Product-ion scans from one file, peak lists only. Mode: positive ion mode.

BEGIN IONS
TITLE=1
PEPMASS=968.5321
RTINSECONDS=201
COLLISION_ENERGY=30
122.924 33
124.923 25
206.886 16
208.884 15
226.826 9
226.836 15
226.849 100
226.853 68
290.847 11
292.845 17
294.844 8
544.730 10
546.728 18
630.689 7
716.653 7
END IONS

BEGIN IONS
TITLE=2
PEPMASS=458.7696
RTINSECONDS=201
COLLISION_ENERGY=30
122.924 100
206.886 47
226.843 7
226.850 10
226.854 11
283.048 17
290.847 55
441.321 3
END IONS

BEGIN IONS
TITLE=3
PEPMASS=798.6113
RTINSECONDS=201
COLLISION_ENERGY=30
122.924 100
124.923 58
206.886 59
208.884 53
210.882 6
226.838 10
226.844 38
226.846 8
226.849 52
226.853 50
226.859 20
226.862 11
290.847 22
292.845 30
294.844 8
458.770 7
460.768 31
462.767 17
542.732 6
544.729 48
546.728 43
630.690 6
END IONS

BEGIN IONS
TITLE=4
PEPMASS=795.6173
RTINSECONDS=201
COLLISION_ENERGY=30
122.924 100
123.928 7
206.886 68
207.889 14
226.839 25
226.842 24
226.845 72
226.850 46
226.855 72
226.859 13
226.862 11
290.847 41
291.851 12
292.845 5
458.770 20
459.773 18
542.731 24
543.735 31
END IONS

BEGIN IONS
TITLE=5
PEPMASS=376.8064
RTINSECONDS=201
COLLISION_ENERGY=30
122.924 100
124.923 61
206.886 38
208.884 55
214.106 5
226.840 40
226.843 13
226.845 76
226.849 86
226.854 72
226.857 43
290.847 11
292.845 39
293.067 5
END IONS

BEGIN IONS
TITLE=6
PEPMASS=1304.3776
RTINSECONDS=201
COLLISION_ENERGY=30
206.886 57
208.884 35
226.827 13
226.837 29
226.840 32
226.843 95
226.855 100
226.858 40
226.862 32
290.847 60
292.845 54
294.844 13
460.768 11
544.729 11
798.613 13
880.574 8
882.573 17
884.568 9
966.532 24
968.531 16
1050.495 12
1052.491 18
END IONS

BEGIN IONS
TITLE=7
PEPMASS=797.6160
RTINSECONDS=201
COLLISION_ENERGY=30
122.924 100
123.928 10
124.923 25
206.886 54
207.889 12
208.884 25
226.840 26
226.856 47
290.847 27
291.851 9
292.845 18
293.850 6
458.769 9
459.774 9
460.768 15
461.772 14
542.732 7
543.734 15
544.729 21
545.733 26
END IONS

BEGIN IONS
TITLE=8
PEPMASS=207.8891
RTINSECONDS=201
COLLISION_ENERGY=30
122.924 100
123.928 92
124.923 6
END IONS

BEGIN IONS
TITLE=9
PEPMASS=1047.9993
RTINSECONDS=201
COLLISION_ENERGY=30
122.924 100
124.923 11
206.886 70
208.884 10
226.849 21
290.847 71
292.845 18
374.809 5
458.770 17
460.768 7
542.731 19
543.734 5
544.729 13
626.694 6
628.692 6
710.654 8
711.659 5
712.652 10
794.614 5
795.618 4
796.613 11
880.574 5
END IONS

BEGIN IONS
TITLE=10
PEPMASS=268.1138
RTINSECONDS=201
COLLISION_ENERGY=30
136.062 4
226.843 6
226.859 3
268.114 100
END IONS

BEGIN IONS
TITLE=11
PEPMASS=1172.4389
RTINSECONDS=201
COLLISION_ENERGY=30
122.924 53
206.886 55
226.821 7
226.850 100
226.875 10
290.847 50
458.771 19
542.731 25
END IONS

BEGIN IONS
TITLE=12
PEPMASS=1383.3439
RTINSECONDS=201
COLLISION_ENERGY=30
206.886 84
226.821 6
226.849 100
226.874 6
290.847 97
291.851 8
374.808 9
458.770 29
542.730 25
626.694 6
710.655 8
794.614 13
878.576 17
962.535 25
963.538 7
1046.498 25
1047.500 16
1088.479 8
1089.479 8
1130.462 16
1131.459 18
1173.438 8
END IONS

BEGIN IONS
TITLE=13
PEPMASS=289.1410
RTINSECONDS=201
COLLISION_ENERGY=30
226.839 14
226.856 24
289.141 100
END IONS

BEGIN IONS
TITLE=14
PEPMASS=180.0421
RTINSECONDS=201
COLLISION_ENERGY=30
105.033 17
134.096 4
136.052 49
180.042 100
END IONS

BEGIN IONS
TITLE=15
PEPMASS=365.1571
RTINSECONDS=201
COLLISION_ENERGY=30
226.841 8
226.845 31
226.856 32
365.157 100
END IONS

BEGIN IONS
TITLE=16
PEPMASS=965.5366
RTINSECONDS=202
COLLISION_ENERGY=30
122.924 100
124.923 21
206.886 66
207.889 5
208.884 23
226.840 15
226.845 35
226.849 45
226.856 24
290.847 54
291.851 7
292.845 26
458.770 12
460.768 13
542.731 16
543.735 7
544.730 21
545.733 7
628.692 6
712.653 7
713.656 5
796.608 5
END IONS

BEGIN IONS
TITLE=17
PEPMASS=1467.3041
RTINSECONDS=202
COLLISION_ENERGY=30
206.886 85
226.827 12
226.838 39
226.843 76
226.852 19
226.856 74
226.860 40
226.869 11
290.847 100
374.809 10
458.770 34
542.731 24
794.615 11
962.536 21
1046.498 23
1130.460 28
1131.464 13
1173.437 14
1214.420 19
1215.423 18
1257.400 12
1298.384 11
END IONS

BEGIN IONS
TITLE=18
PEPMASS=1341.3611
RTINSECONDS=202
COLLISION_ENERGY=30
206.886 62
226.828 9
226.838 30
226.849 100
226.854 97
226.875 8
290.847 54
292.846 6
458.770 25
542.731 32
544.730 6
1005.522 10
1046.489 6
1047.496 11
1089.477 12
1131.459 15
END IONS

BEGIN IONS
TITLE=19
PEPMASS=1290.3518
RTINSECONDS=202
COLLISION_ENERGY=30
206.886 42
226.825 11
226.837 26
226.845 81
226.849 100
226.852 90
226.855 68
226.862 20
280.818 46
282.816 28
290.847 58
292.845 14
364.780 9
448.741 20
450.739 19
532.702 11
786.585 14
870.546 34
952.509 10
954.506 47
1038.469 41
1122.431 15
END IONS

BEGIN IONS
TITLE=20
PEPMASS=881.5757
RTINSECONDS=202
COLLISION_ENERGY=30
122.924 100
123.928 6
124.923 23
206.886 57
207.889 9
208.884 26
226.837 6
226.839 12
226.855 26
290.847 41
291.850 8
292.845 22
293.849 4
458.770 11
460.769 12
461.773 4
542.732 12
543.735 10
544.729 17
545.733 18
628.692 4
629.694 4
END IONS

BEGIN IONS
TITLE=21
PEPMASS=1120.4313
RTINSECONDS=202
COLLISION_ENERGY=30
122.924 88
196.857 15
206.886 58
226.824 6
226.828 6
226.837 20
226.841 35
226.844 34
226.849 62
226.854 58
226.859 36
226.872 8
280.818 100
290.847 77
364.780 16
448.741 22
532.703 21
616.665 17
700.626 37
784.586 68
868.547 60
952.507 33
END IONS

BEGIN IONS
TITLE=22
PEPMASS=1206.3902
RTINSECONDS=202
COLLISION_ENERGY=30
206.886 78
226.839 38
226.845 78
226.849 100
226.852 52
226.856 71
226.862 27
280.818 86
282.816 62
290.847 97
292.846 26
448.741 29
450.739 27
534.700 16
702.623 23
784.586 23
786.584 55
868.547 22
870.545 77
952.508 17
954.507 83
1038.469 35
END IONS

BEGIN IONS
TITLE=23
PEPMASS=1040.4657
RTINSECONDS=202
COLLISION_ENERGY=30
112.896 47
114.893 49
122.925 65
124.923 17
206.886 37
208.884 17
226.841 59
226.844 81
226.850 100
226.858 51
226.861 28
280.819 23
282.816 47
290.848 39
292.845 24
534.702 18
618.662 13
702.623 22
704.621 26
786.584 21
788.583 42
872.544 26
END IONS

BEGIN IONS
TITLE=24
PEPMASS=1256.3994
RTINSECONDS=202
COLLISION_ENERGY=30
206.886 51
226.817 10
226.828 20
226.842 100
226.859 73
290.847 52
458.769 23
542.730 23
1004.518 11
END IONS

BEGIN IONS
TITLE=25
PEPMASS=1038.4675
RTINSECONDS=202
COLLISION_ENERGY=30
112.896 99
114.893 47
122.924 100
206.886 62
226.839 14
226.843 34
226.846 51
226.849 39
226.853 40
226.856 25
226.859 20
280.818 61
282.816 55
290.847 62
292.845 17
532.702 18
534.700 27
618.661 26
700.626 16
702.623 43
786.584 58
870.545 35
END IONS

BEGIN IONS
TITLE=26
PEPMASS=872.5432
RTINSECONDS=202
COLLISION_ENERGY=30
112.896 75
114.893 96
116.891 20
122.924 93
124.923 35
206.886 57
208.884 25
226.840 51
226.843 100
226.848 52
226.851 100
226.858 68
226.860 41
280.818 33
282.816 75
284.814 28
290.847 31
292.845 21
534.700 57
536.698 62
620.660 31
704.620 28
END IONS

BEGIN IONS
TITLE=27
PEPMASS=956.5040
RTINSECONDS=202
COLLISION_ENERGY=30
112.896 70
114.893 86
122.924 95
124.923 26
206.886 43
208.884 19
226.841 19
226.846 100
226.851 92
226.862 18
280.818 38
282.816 59
284.814 21
290.847 37
292.845 28
534.700 41
536.698 30
618.661 20
620.660 22
702.623 20
704.620 44
788.582 31
END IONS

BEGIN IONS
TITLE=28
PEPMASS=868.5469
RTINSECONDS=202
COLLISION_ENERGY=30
112.896 100
122.924 63
196.857 10
206.886 35
226.837 4
226.842 12
226.844 14
226.847 11
226.849 19
226.853 24
226.855 13
226.859 9
280.818 58
290.847 27
364.780 4
448.741 14
458.770 5
532.703 68
542.731 7
616.664 26
700.625 23
784.586 7
END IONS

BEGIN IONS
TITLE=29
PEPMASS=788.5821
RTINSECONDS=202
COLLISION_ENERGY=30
112.896 73
114.893 100
116.891 20
122.924 74
124.923 28
206.886 35
208.884 21
226.842 22
226.849 37
226.854 36
226.857 27
280.819 17
282.816 49
284.814 18
290.847 17
292.846 18
450.739 18
452.737 20
534.700 65
536.698 89
620.195 54
620.660 17
END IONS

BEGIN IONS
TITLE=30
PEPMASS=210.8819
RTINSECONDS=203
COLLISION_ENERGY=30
124.923 100
126.921 47
END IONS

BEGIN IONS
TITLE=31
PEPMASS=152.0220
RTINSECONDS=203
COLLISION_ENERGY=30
152.022 100
152.057 39
152.070 23
152.082 8
152.107 6
152.118 5
END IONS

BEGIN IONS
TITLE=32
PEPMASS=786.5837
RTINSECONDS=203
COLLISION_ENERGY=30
112.896 100
114.893 68
122.924 74
124.923 15
206.886 44
208.884 11
226.839 15
226.842 29
226.847 38
226.850 46
226.855 58
226.857 22
280.818 33
282.816 41
290.847 25
292.846 10
448.741 10
450.739 25
532.702 27
534.700 98
618.662 21
619.192 56
END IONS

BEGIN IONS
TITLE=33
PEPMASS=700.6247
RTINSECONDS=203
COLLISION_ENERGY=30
112.896 100
122.924 44
196.857 9
206.886 24
226.840 5
226.845 16
226.849 11
226.851 19
226.855 8
226.858 7
280.818 32
281.009 3
290.847 11
364.780 7
448.741 43
458.770 4
532.702 34
END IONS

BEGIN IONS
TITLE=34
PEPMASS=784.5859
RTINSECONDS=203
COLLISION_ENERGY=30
112.896 100
122.924 53
196.857 10
206.886 30
226.840 9
226.843 12
226.846 24
226.849 19
226.854 15
226.859 8
280.818 43
290.847 14
448.741 23
532.702 70
542.731 6
616.664 11
END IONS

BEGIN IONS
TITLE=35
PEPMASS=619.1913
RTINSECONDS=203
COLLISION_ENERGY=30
112.896 6
114.893 6
122.924 4
124.923 1
196.961 1
198.854 1
206.886 2
226.843 3
226.845 6
226.849 10
226.855 3
226.860 2
280.819 1
281.009 2
282.816 3
290.847 1
366.778 1
448.741 1
450.739 5
450.930 1
534.699 1
619.192 100
END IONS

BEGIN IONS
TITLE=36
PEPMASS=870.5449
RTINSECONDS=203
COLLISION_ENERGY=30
112.896 100
114.893 62
122.924 99
124.923 16
206.886 57
208.884 13
226.840 16
226.844 33
226.849 37
226.853 26
226.855 22
226.859 15
280.818 51
282.816 50
290.847 35
292.846 12
450.739 15
532.702 31
534.700 79
618.662 31
619.192 18
702.623 30
END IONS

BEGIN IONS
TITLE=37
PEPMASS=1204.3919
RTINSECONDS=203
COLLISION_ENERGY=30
196.857 13
206.886 51
226.856 27
280.819 100
290.847 67
448.741 34
532.703 17
700.625 19
784.586 46
868.548 67
952.508 66
1036.473 24
END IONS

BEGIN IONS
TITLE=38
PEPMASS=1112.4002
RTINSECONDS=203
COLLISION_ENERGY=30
122.924 37
196.857 7
206.886 18
226.850 100
270.790 17
272.787 19
280.819 38
282.816 25
290.847 25
354.752 7
356.748 8
438.713 8
440.709 15
692.595 16
774.555 8
776.556 38
858.519 7
860.516 44
944.475 27
END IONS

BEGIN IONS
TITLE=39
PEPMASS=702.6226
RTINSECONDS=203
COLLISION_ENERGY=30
112.896 100
114.893 73
122.924 67
124.923 12
198.854 9
206.886 34
208.884 8
226.840 14
226.844 31
226.849 45
226.854 26
226.857 28
226.859 20
280.818 20
282.816 32
290.847 15
366.777 8
448.741 16
450.739 61
532.703 11
534.700 52
619.192 52
END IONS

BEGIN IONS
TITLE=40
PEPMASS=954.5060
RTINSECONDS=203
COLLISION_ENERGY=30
112.896 100
114.893 51
122.924 96
124.923 14
206.886 55
208.884 12
226.840 18
226.844 25
226.846 32
226.849 33
226.854 31
226.856 23
280.818 52
282.816 52
290.847 54
292.845 17
532.702 25
534.700 45
618.662 33
619.192 19
702.623 49
786.584 33
END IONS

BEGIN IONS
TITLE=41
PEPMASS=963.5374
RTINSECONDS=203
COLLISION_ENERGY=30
122.925 57
206.886 37
226.849 100
226.866 13
290.847 40
458.770 10
542.730 14
END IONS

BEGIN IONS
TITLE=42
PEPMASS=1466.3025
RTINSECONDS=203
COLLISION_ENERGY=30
206.886 69
226.850 100
290.847 95
374.808 7
458.770 36
542.731 14
794.615 5
878.574 12
962.536 21
1046.497 32
1130.458 39
1214.418 28
1298.378 10
END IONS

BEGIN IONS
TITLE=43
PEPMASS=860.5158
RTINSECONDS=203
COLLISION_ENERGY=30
112.896 100
114.893 41
122.924 28
206.886 17
226.838 8
226.843 22
226.845 29
226.849 39
226.854 31
226.861 13
270.790 13
272.787 22
280.818 25
282.816 17
290.847 12
356.749 6
440.710 6
522.674 9
524.671 38
534.701 10
608.633 23
692.594 22
END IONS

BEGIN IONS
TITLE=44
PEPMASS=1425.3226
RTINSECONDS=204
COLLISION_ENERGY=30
206.886 26
226.827 12
226.837 31
226.854 100
290.848 31
542.730 14
1173.441 9
1215.417 8
END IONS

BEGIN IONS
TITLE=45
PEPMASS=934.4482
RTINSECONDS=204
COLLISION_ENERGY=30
112.896 100
114.893 26
122.924 10
226.837 14
226.855 47
260.761 5
262.758 14
270.790 13
272.787 11
280.819 14
282.817 6
290.847 6
346.720 10
524.670 6
598.604 13
682.563 24
766.524 18
END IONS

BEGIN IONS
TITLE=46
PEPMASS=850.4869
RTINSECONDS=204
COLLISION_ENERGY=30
112.896 100
114.893 34
122.924 17
206.886 6
226.841 23
226.859 20
260.761 4
262.758 16
270.790 13
272.787 16
280.818 12
282.815 9
344.723 6
346.720 14
522.672 6
524.671 14
598.603 22
682.564 24
766.527 5
END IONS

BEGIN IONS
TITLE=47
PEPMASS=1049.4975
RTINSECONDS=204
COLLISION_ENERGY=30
122.924 100
124.922 24
206.886 64
208.884 25
226.845 77
226.864 20
290.847 60
292.845 28
458.771 12
460.769 9
542.731 19
543.736 8
544.729 21
545.732 9
796.615 8
797.618 9
END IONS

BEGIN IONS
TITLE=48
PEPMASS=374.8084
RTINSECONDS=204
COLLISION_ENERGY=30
122.924 100
206.886 60
213.102 14
226.849 7
290.847 32
291.051 21
END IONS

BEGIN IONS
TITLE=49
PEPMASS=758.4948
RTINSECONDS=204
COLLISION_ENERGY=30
112.896 100
114.893 57
226.850 60
262.758 27
264.756 12
272.787 14
338.688 10
504.613 12
506.611 39
590.574 23
END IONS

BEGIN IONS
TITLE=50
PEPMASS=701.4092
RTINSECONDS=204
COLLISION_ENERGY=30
77.935 5
226.846 4
701.410 100
END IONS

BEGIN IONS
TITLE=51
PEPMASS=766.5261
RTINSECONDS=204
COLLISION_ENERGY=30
112.896 100
114.893 37
122.924 9
226.840 21
226.849 24
226.857 24
260.761 7
262.758 18
270.789 14
272.787 15
280.818 8
282.816 6
346.720 10
524.671 10
598.604 16
END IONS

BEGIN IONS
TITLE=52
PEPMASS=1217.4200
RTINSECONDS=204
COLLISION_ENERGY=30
206.886 73
208.884 19
226.840 29
226.849 83
226.856 100
290.847 71
292.846 23
458.770 13
460.769 10
542.732 13
544.731 15
796.614 9
880.572 9
881.577 10
964.537 10
965.536 9
END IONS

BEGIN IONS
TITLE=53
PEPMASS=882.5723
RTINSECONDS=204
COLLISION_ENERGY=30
122.924 100
124.923 47
206.886 56
208.884 52
210.882 8
226.844 94
226.861 25
290.847 35
292.845 34
294.843 8
458.769 8
460.768 21
462.766 14
542.731 12
544.730 49
546.727 39
628.690 7
630.689 10
714.653 8
END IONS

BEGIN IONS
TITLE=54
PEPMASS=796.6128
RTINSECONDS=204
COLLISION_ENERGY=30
122.924 100
124.923 31
206.886 69
208.884 29
226.839 25
226.857 33
290.847 37
292.845 22
458.769 21
460.767 26
542.730 26
544.729 51
628.692 7
END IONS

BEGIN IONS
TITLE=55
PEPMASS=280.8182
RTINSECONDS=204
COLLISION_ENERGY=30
112.896 100
122.924 10
196.857 6
226.845 7
226.849 8
END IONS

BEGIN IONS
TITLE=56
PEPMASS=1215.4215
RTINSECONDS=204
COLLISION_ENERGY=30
206.886 81
226.823 8
226.840 19
226.844 17
226.849 100
226.855 94
290.847 88
291.850 7
292.845 7
458.770 22
542.731 29
626.692 8
710.653 11
794.616 16
878.578 17
879.578 9
962.538 13
963.540 11
END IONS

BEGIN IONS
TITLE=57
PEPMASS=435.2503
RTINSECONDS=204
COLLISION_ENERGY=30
226.842 37
226.850 58
226.860 20
435.251 100
END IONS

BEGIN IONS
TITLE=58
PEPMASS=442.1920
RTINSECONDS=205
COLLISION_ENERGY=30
226.838 18
226.856 37
442.192 100
END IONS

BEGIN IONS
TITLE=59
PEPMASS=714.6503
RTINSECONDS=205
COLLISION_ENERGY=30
122.924 85
124.923 66
206.886 49
208.884 42
210.882 11
226.846 100
290.848 14
292.846 24
460.768 44
462.765 29
544.729 15
546.729 17
END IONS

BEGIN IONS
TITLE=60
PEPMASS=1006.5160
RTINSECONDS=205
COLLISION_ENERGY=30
122.924 100
124.923 13
206.886 53
208.884 13
226.846 63
226.849 79
226.862 20
290.847 63
292.846 20
374.809 6
458.769 17
460.768 10
542.732 11
544.730 9
964.536 7
END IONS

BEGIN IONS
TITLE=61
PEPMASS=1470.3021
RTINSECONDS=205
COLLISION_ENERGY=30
206.886 91
208.884 32
226.845 28
290.847 100
292.845 46
458.770 28
460.768 21
542.730 18
544.731 13
880.577 10
964.536 14
966.533 10
1048.498 22
1050.497 22
1132.457 24
1133.453 11
1134.458 29
1175.430 11
1216.416 12
1217.421 10
1218.419 20
1302.375 10
END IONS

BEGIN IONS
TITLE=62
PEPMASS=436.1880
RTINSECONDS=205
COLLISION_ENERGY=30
113.060 100
226.849 64
436.189 38
END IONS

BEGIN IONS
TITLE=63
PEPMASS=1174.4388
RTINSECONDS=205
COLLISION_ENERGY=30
122.925 55
124.923 8
206.886 47
208.884 8
226.845 59
226.849 100
226.861 21
290.847 51
292.845 14
458.770 16
542.730 13
544.729 8
END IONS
